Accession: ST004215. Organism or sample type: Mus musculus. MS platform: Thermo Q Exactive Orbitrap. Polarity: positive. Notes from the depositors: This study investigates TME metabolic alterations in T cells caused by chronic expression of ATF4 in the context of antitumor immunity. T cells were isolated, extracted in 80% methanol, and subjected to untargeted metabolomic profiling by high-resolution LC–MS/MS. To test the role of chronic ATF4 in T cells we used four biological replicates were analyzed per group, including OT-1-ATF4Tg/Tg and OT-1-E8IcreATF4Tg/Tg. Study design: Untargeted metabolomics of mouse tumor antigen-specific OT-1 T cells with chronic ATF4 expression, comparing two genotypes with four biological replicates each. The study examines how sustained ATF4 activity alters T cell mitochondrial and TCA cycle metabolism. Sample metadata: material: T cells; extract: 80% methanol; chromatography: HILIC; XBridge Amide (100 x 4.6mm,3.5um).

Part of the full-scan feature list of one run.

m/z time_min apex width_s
274.2373 7.46 6.0e4 7
60.0640 7.46 5.0e4 53
188.0701 7.46 4.7e4 20
166.0791 7.46 4.7e4 238
262.9775 7.46 4.1e4 14
199.0387 7.46 4.0e4 51
220.9410 7.46 3.2e4 25
121.9743 7.46 3.2e4 44
260.0437 7.46 3.1e4 29
278.9515 7.46 2.8e4 20
168.0920 7.46 2.3e4 17
132.0970 7.49 3.3e5 48
125.1073 7.49 7.1e4 25
236.1390 7.49 2.0e4 15
230.1859 7.49 2.0e4 14
285.2166 7.51 7.8e4 15
183.0612 7.51 7.0e4 42
179.1177 7.51 5.4e4 355
246.7837 7.51 4.5e4 31
296.3053 7.51 3.8e4 56
260.2459 7.51 3.7e4 14
105.0699 7.51 2.5e4 17
242.1747 7.51 2.4e4 36
125.0426 7.51 2.3e4 20
236.9149 7.51 1.9e4 19
188.1279 7.54 3.2e5 22
198.0871 7.54 1.8e5 9
202.1547 7.54 1.6e5 24
246.1809 7.54 1.2e5 19
166.0933 7.54 4.4e4 44
83.0628 7.54 3.4e4 15
195.0763 7.54 3.4e4 121
116.8908 7.54 3.0e4 19
240.1339 7.54 2.4e4 12
196.9522 7.54 2.3e4 10
396.4129 7.54 2.2e4 22
61.0286 7.57 7.0e4 183
257.2220 7.57 6.1e4 17
247.1662 7.57 5.1e4 42
224.1391 7.57 3.6e4 119
